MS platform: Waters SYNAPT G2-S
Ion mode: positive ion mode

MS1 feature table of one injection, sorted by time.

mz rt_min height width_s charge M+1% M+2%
503.326 6.11 4.8e3 110 - - -
121.101 6.11 3.7e3 70 - - -
367.333 6.11 3.1e3 148 - - -
109.101 6.11 3.1e3 434 - - -
95.086 6.11 3.0e3 244 - - -
133.101 6.11 2.8e3 61 - - -
105.070 6.11 2.7e3 504 - - -
254.248 6.11 2.5e3 189 - - -
312.167 6.11 2.4e3 128 - - -
226.216 6.11 2.3e3 15 - - -
226.180 6.11 2.0e3 78 - - -
782.510 6.16 1.1e4 12 1 47 -
766.532 6.16 8.2e3 15 - - -
810.529 6.16 3.0e3 14 - - -
371.054 6.16 2.5e3 200 - - -
848.521 6.16 2.3e3 26 - - -
663.454 6.16 1.8e3 44 - - -
104.107 6.26 3.2e3 213 - - -
566.427 6.26 2.5e3 367 - - -
660.438 6.26 2.2e3 20 - - -
472.286 6.26 2.0e3 20 - - -
182.063 6.26 1.8e3 14 - - -
494.565 6.34 4.1e3 95 - - -
670.448 6.39 3.2e3 17 - - -
665.464 6.39 1.9e3 20 - - -
491.373 6.44 2.0e3 17 - - -
195.149 6.44 2.0e3 20 - - -
556.442 6.44 1.9e3 23 - - -
267.158 6.44 1.9e3 23 - - -
242.284 6.44 1.7e3 20 - - -
697.933 6.49 2.3e3 26 - - -
640.535 6.49 2.2e3 177 - - -
200.073 6.49 2.1e3 23 - - -
550.628 6.49 1.9e3 23 - - -
118.122 6.49 1.9e3 20 - - -
151.096 6.49 1.8e3 23 - - -
409.182 6.49 1.7e3 20 - - -
627.534 6.54 1.1e4 12 - - -
683.500 6.54 8.2e3 9 - - -
692.463 6.54 2.2e3 20 - - -
535.334 6.54 2.0e3 23 - - -
770.557 6.59 1.0e4 18 - - -
838.498 6.65 1.1e4 17 - - -
293.175 6.65 2.6e3 46 - - -
369.350 6.70 2.6e3 61 - - -
866.520 6.75 5.9e3 26 - - -
820.577 6.82 3.1e3 14 - - -
859.529 6.88 1.2e4 14 - - -
728.579 6.88 8.8e3 14 - - -
649.518 6.93 1.0e4 12 - - -
787.467 6.93 9.4e3 12 - - -
739.528 6.93 7.6e3 17 - - -
758.619 6.98 9.7e3 18 - - -
98.984 7.03 1.2e4 15 - - -
226.120 7.03 8.1e3 26 - - -
880.487 7.03 8.1e3 18 1 81 -
777.542 7.03 7.8e3 15 2 94 -
478.327 7.03 7.1e3 12 1 35 -
645.544 7.08 1.2e4 17 - - -
361.274 7.08 5.9e3 17 - - -
343.263 7.08 5.5e3 20 - - -
203.179 7.08 4.1e3 23 - - -
628.954 7.13 2.6e3 96 - - -
121.101 7.13 2.1e3 67 - - -
719.445 7.18 2.7e3 174 - - -
872.552 7.23 8.5e3 11 - - -
856.582 7.23 6.0e3 20 - - -
85.101 7.23 1.9e3 32 - - -
770.510 7.31 1.1e4 14 - - -
771.512 7.31 8.6e3 11 - - -
907.519 7.31 5.1e3 23 - - -
226.216 7.31 2.1e3 26 - - -
135.117 7.31 2.1e3 17 - - -
470.331 7.31 2.0e3 17 - - -
1096.792 7.31 1.9e3 20 - - -
582.272 7.36 2.6e3 17 - - -
95.086 7.36 2.2e3 17 - - -
876.660 7.36 2.2e3 98 - - -
609.280 7.36 2.2e3 17 - - -
371.054 7.36 2.1e3 119 - - -
604.354 7.36 2.1e3 17 - - -
293.174 7.36 2.0e3 20 - - -
640.586 7.41 1.1e4 64 - - -
804.492 7.41 6.6e3 12 - - -
409.279 7.41 3.9e3 122 - - -
501.337 7.41 2.7e3 84 - - -
455.337 7.41 2.5e3 119 - - -
569.379 7.41 2.4e3 55 - - -
639.899 7.41 2.3e3 81 - - -
226.180 7.41 2.2e3 78 - - -
420.317 7.41 2.2e3 17 - - -
697.933 7.46 2.4e3 111 - - -
512.414 7.46 2.3e3 119 - - -
892.539 7.56 4.4e3 32 - - -
528.405 7.61 2.0e3 78 - - -
641.590 7.66 4.8e3 90 - - -
667.605 7.71 7.0e3 87 - - -
317.115 7.71 2.6e3 119 - - -
691.959 7.71 2.2e3 29 - - -
683.924 7.71 2.1e3 98 - - -
705.938 7.71 2.1e3 23 - - -
670.448 7.71 2.0e3 29 - - -
409.181 7.71 2.0e3 52 - - -
175.148 7.79 2.6e3 134 - - -
472.321 7.79 2.3e3 116 - - -
543.339 7.79 2.1e3 98 - - -
468.388 7.79 2.1e3 49 - - -
297.240 7.84 2.8e3 122 - - -
149.108 7.84 2.7e3 137 - - -
114.091 7.84 2.5e3 119 - - -
832.634 7.84 2.4e3 81 - - -
533.385 7.84 2.1e3 43 - - -
95.086 7.89 2.2e3 52 - - -
114.111 7.89 2.2e3 52 - - -
817.644 7.89 2.1e3 52 - - -
590.423 7.89 2.1e3 49 - - -
319.226 7.89 2.1e3 43 - - -
556.442 7.89 2.1e3 49 - - -
172.095 7.89 2.1e3 49 - - -
289.253 7.89 2.0e3 43 - - -
516.301 7.89 2.0e3 24 - - -
653.438 7.89 1.9e3 26 - - -
717.464 7.89 1.7e3 15 - - -
529.370 7.94 3.1e3 119 - - -
654.602 7.94 2.8e3 55 - - -
97.076 7.94 2.6e3 84 - - -
443.303 7.94 2.5e3 81 - - -
673.484 7.94 2.4e3 64 - - -
519.379 7.94 2.3e3 49 - - -
336.129 7.94 2.2e3 49 - - -
1140.818 7.94 2.2e3 131 - - -
437.312 7.94 2.2e3 46 - - -
321.131 7.94 2.1e3 52 - - -
503.309 7.94 2.1e3 84 - - -
713.973 7.94 2.0e3 38 - - -
301.215 7.94 1.9e3 29 - - -
433.331 7.94 1.9e3 49 - - -
225.179 7.94 1.9e3 21 - - -
477.306 7.94 1.9e3 52 - - -
303.232 7.94 1.8e3 23 - - -
734.521 7.99 2.6e3 73 - - -
194.118 7.99 2.5e3 104 - - -
920.687 7.99 2.3e3 95 - - -
475.325 7.99 2.3e3 84 - - -
470.331 7.99 2.3e3 52 - - -
472.287 7.99 2.2e3 52 - - -
277.105 7.99 2.2e3 52 - - -
660.438 7.99 2.2e3 66 - - -
200.073 7.99 2.2e3 66 - - -
474.862 7.99 2.2e3 64 - - -
210.160 7.99 2.0e3 41 - - -
385.234 7.99 2.0e3 40 - - -
491.372 7.99 1.9e3 29 - - -
229.141 8.04 9.9e3 130 - - -
804.489 8.04 2.5e3 12 - - -
587.867 8.04 2.3e3 66 - - -
310.235 8.04 2.2e3 41 - - -
616.958 8.04 2.0e3 55 - - -
892.538 8.04 1.9e3 29 - - -
625.920 8.04 1.7e3 21 - - -
742.537 8.09 1.1e4 9 - - -
794.566 8.09 1.1e4 21 - - -
601.518 8.09 1.1e4 12 - - -
202.180 8.09 2.5e3 119 - - -
139.086 8.09 2.3e3 52 - - -
276.169 8.09 2.2e3 84 - - -
302.248 8.09 2.1e3 46 - - -
327.229 8.09 2.1e3 44 - - -
293.174 8.09 2.0e3 49 - - -
692.464 8.09 2.0e3 49 - - -
609.281 8.09 2.0e3 52 - - -
338.230 8.09 1.9e3 38 - - -
331.215 8.09 1.7e3 26 - - -
692.617 8.14 8.9e3 78 1 44 -
456.316 8.14 3.2e3 122 - - -
121.040 8.14 3.0e3 87 - - -
585.433 8.14 2.5e3 137 - - -
621.439 8.14 2.2e3 81 - - -
349.183 8.14 2.2e3 49 - - -
118.123 8.14 2.2e3 49 - - -
629.456 8.14 2.1e3 44 - - -
344.227 8.14 2.1e3 49 - - -
420.317 8.14 2.0e3 52 - - -
814.560 8.19 1.1e4 14 - - -
836.545 8.19 4.7e3 14 - - -
744.583 8.19 3.7e3 26 - - -
495.440 8.19 2.6e3 40 - - -
341.264 8.19 2.1e3 52 - - -
584.473 8.19 1.7e3 49 - - -
836.086 8.27 2.3e3 52 - - -
780.633 8.32 3.4e3 78 - - -
415.272 8.32 3.2e3 119 - - -
104.107 8.32 2.7e3 81 - - -
647.933 8.32 2.4e3 78 - - -
230.165 8.32 2.3e3 81 - - -
224.128 8.32 2.2e3 69 - - -
719.946 8.32 2.1e3 43 - - -
132.102 8.32 2.0e3 52 - - -
135.117 8.32 1.9e3 49 - - -
312.167 8.32 1.8e3 40 - - -
634.448 8.37 2.0e3 49 - - -
773.615 8.37 1.9e3 15 - - -
580.428 8.42 2.8e3 119 - - -
465.339 8.42 2.6e3 52 - - -
444.333 8.42 2.5e3 81 - - -
161.096 8.42 2.4e3 122 - - -
535.334 8.42 2.2e3 67 - - -
736.492 8.42 2.1e3 29 - - -
149.133 8.42 1.8e3 41 - - -
447.345 8.42 1.7e3 12 - - -
577.419 8.47 7.5e3 26 1 39 -
561.449 8.47 5.8e3 18 - - -
813.571 8.47 3.7e3 72 - - -
610.184 8.47 2.6e3 44 - - -
607.440 8.47 2.4e3 95 - - -
560.327 8.47 2.3e3 95 - - -
678.474 8.47 2.1e3 52 - - -
521.455 8.52 6.3e3 44 1 37 -
121.101 8.52 2.0e3 18 - - -
341.305 8.58 7.4e3 12 - - -
742.537 8.58 5.5e3 17 - - -
601.515 8.58 4.9e3 17 - - -
86.096 8.63 1.2e4 17 - - -
840.525 8.63 8.6e3 14 - - -
883.511 8.63 5.6e3 14 - - -
478.327 8.63 5.4e3 14 - - -
369.350 8.63 2.3e3 26 - - -
577.518 8.68 1.2e4 17 1 38 -
783.633 8.68 8.9e3 14 - - -
226.120 8.68 4.8e3 20 - - -
627.533 8.81 6.5e3 17 - - -
916.543 8.91 8.7e3 12 - - -
892.541 8.91 4.6e3 15 - - -
887.560 8.96 5.4e3 12 - - -
858.596 9.01 7.9e3 12 - - -
603.437 9.01 5.5e3 12 - - -
809.651 9.01 4.9e3 23 - - -
587.463 9.01 3.9e3 21 - - -
308.207 9.01 2.8e3 122 - - -
443.303 9.01 2.5e3 21 - - -
468.387 9.01 2.1e3 21 - - -
604.353 9.01 2.0e3 18 - - -
778.045 9.01 2.0e3 21 - - -
262.113 9.06 3.4e3 122 - - -
535.901 9.06 2.6e3 122 - - -
501.337 9.06 2.5e3 21 - - -
533.454 9.06 2.5e3 18 - - -
727.448 9.06 2.4e3 119 - - -
121.040 9.06 2.4e3 21 - - -
195.123 9.06 2.4e3 119 - - -
465.338 9.06 2.2e3 21 - - -
548.612 9.06 2.2e3 49 - - -
667.413 9.06 2.1e3 21 - - -
560.327 9.06 2.1e3 12 - - -
733.621 9.11 1.1e4 14 - - -
638.607 9.11 2.7e3 49 - - -
97.076 9.11 2.2e3 23 - - -
349.183 9.11 2.2e3 23 - - -
639.898 9.11 2.1e3 21 - - -
95.085 9.11 2.1e3 21 - - -
661.911 9.11 2.1e3 24 - - -
587.868 9.11 2.1e3 12 - - -
621.440 9.11 2.1e3 24 - - -
749.509 9.24 1.2e4 17 1 46 -
876.569 9.24 6.3e3 35 1 48 -
788.025 9.24 5.7e3 23 - - -
516.301 9.24 5.3e3 23 - - -
786.652 9.29 1.1e4 14 - - -
301.219 9.29 6.7e3 11 - - -
546.454 9.29 4.1e3 14 - - -
441.323 9.34 2.4e3 128 - - -
798.541 9.44 3.4e3 23 - - -
799.554 9.44 2.3e3 113 - - -
495.265 9.49 1.1e4 26 1 33 -
680.481 9.49 8.2e3 15 - - -
736.541 9.49 8.1e3 15 - - -
707.490 9.49 7.5e3 29 - - -
509.456 9.49 3.9e3 98 - - -
782.566 9.49 3.5e3 12 - - -
587.463 9.49 2.8e3 55 - - -
561.449 9.49 2.7e3 99 - - -
119.086 9.49 2.7e3 15 - - -
159.117 9.49 2.5e3 235 - - -
299.258 9.49 2.4e3 29 - - -
420.317 9.49 2.3e3 174 - - -
722.503 9.49 2.3e3 58 - - -
537.534 9.54 1.2e4 23 1 38 -
744.554 9.54 1.1e4 18 - - -
343.296 9.54 2.9e3 238 - - -
369.350 9.54 2.4e3 26 - - -
266.172 9.54 2.4e3 235 - - -
303.232 9.54 2.1e3 136 - - -
133.101 9.54 2.1e3 20 - - -
327.078 9.54 1.9e3 23 - - -
280.263 9.54 1.9e3 78 - - -
559.517 9.59 7.4e3 52 1 36 -
575.490 9.59 3.7e3 64 - - -
740.567 9.59 2.3e3 81 - - -
340.761 9.64 4.2e3 765 - - -
603.437 9.64 3.8e3 116 - - -
536.612 9.64 2.5e3 58 - - -
673.489 9.64 2.1e3 14 - - -
144.982 9.72 2.9e3 370 - - -
713.972 9.72 2.3e3 130 - - -
319.226 9.72 2.0e3 95 - - -
121.966 9.77 2.3e3 93 - - -
661.496 9.77 2.2e3 17 - - -
655.469 9.87 7.7e3 18 - - -
720.589 9.87 6.2e3 12 - - -
639.493 9.87 4.8e3 12 - - -
365.277 9.87 4.2e3 254 - - -
804.490 9.87 3.8e3 12 - - -
338.230 9.87 2.1e3 226 - - -
714.473 9.87 1.8e3 21 - - -
775.525 9.92 8.7e3 12 - - -
695.637 9.92 6.6e3 81 1 30 -
796.581 9.92 6.1e3 12 - - -
535.469 9.92 3.2e3 105 - - -
902.585 9.97 7.6e3 12 - - -
892.547 9.97 2.3e3 12 - - -
151.096 9.97 2.2e3 55 - - -
195.124 10.02 2.4e3 238 - - -
104.107 10.02 2.4e3 29 - - -
312.167 10.02 2.0e3 21 - - -
746.604 10.07 6.3e3 17 - - -
114.111 10.07 2.4e3 219 - - -
629.455 10.12 4.9e3 96 - - -
575.466 10.12 3.0e3 93 - - -
614.483 10.12 2.1e3 47 - - -
661.489 10.12 2.0e3 20 - - -
584.473 10.12 1.8e3 38 - - -
474.863 10.20 2.2e3 222 - - -
225.179 10.20 2.0e3 55 - - -
240.170 10.20 1.8e3 29 - - -
97.076 10.25 2.8e3 229 - - -
677.473 10.25 2.7e3 184 - - -
617.886 10.25 2.2e3 34 - - -
1140.817 10.25 2.0e3 52 - - -
591.436 10.30 3.4e3 194 - - -
437.312 10.30 2.3e3 127 - - -
267.172 10.30 2.0e3 41 - - -
447.345 10.30 1.9e3 29 - - -
579.862 10.30 1.8e3 35 - - -
407.336 10.30 1.8e3 23 - - -
331.214 10.30 1.8e3 20 - - -
663.493 10.35 1.2e4 15 1 44 -
335.125 10.35 1.0e4 305 - - -
224.128 10.35 2.6e3 219 - - -
744.579 10.35 1.8e3 26 - - -
513.323 10.35 1.8e3 43 - - -
749.037 10.35 1.8e3 26 - - -
363.310 10.35 1.8e3 23 - - -
394.303 10.35 1.7e3 37 - - -
465.338 10.40 2.5e3 61 - - -
616.958 10.40 2.4e3 177 - - -
651.470 10.40 2.1e3 32 - - -
641.590 10.40 2.0e3 29 - - -
519.388 10.45 2.5e3 253 - - -
195.149 10.45 2.1e3 82 - - -
421.335 10.45 1.9e3 20 - - -
717.466 10.50 1.7e3 40 - - -
601.476 10.56 2.0e3 47 - - -
149.132 10.56 1.9e3 61 - - -
464.836 10.61 3.6e3 238 - - -
705.487 10.61 3.0e3 32 1 68 -
617.449 10.61 2.6e3 127 - - -
301.215 10.61 1.9e3 20 - - -
289.253 10.61 1.9e3 84 - - -
567.384 10.68 1.1e4 20 - - -
262.113 10.68 3.4e3 226 - - -
521.331 10.68 2.5e3 324 - - -
623.887 10.68 2.1e3 46 - - -
392.289 10.74 2.9e3 23 - - -
299.258 10.74 2.1e3 43 - - -
210.159 10.74 2.0e3 69 - - -
261.148 10.74 1.9e3 20 - - -
385.234 10.74 1.9e3 20 - - -
714.472 10.74 1.8e3 23 - - -
876.585 10.79 1.2e4 15 1 56 -
684.203 10.79 1.2e4 67 1 58 49
841.637 10.79 2.8e3 70 - - -
336.129 10.79 2.4e3 219 - - -
682.632 10.79 2.1e3 41 - - -
654.410 10.79 2.1e3 29 - - -
365.160 10.79 2.1e3 92 - - -
421.232 10.84 3.6e3 376 - - -
118.122 10.84 2.4e3 219 - - -
773.617 10.84 2.2e3 44 - - -
548.393 10.84 2.2e3 66 - - -
814.574 10.84 2.1e3 69 - - -
722.502 10.84 1.8e3 40 - - -
717.508 10.84 1.7e3 34 - - -
523.471 10.89 1.2e4 18 1 40 -
563.464 10.89 8.6e3 18 - - -
823.607 10.89 8.4e3 12 - - -
807.635 10.89 6.4e3 12 - - -
200.073 10.94 2.3e3 213 - - -
744.580 10.94 2.0e3 32 - - -
1140.819 10.94 1.9e3 93 - - -
133.068 10.99 2.0e3 87 - - -
